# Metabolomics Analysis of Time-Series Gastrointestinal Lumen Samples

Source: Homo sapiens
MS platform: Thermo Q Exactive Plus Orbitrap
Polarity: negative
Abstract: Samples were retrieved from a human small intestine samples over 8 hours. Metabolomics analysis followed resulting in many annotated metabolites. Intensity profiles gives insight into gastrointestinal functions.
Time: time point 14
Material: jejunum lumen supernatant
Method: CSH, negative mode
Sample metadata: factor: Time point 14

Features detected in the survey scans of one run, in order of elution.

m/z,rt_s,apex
358.1500,360,6.0e5
830.6347,360,5.1e5
492.3607,360,3.3e5
336.9087,360,1.5e5
593.5245,361,3.7e5
771.6171,361,2.0e5
634.5512,361,1.3e5
382.9138,361,1.3e5
449.3110,361,4.9e5
287.9932,361,1.4e5
293.1748,362,5.1e5
590.4992,362,3.1e5
152.6348,362,2.6e5
198.0581,362,2.6e5
230.0478,362,1.8e5
213.1326,362,1.5e5
152.6386,362,1.3e5
491.3578,362,9.3e5
378.2749,362,4.4e5
419.3184,362,3.4e5
465.4659,362,2.8e5
615.5209,362,2.2e5
624.5190,362,1.5e5
445.3523,362,1.5e5
506.3758,362,9.6e5
433.3337,362,4.1e5
577.4129,362,1.9e5
658.5038,362,1.7e5
465.3248,362,1.6e5
215.0087,362,1.5e5
770.6133,363,3.8e5
393.2833,363,3.2e5
344.1343,363,2.6e5
344.9291,363,1.5e5
212.0483,364,1.8e5
439.2818,364,1.8e5
415.3054,364,1.5e5
486.8985,364,1.2e5
832.6431,364,1.2e5
129.0905,364,1.0e5
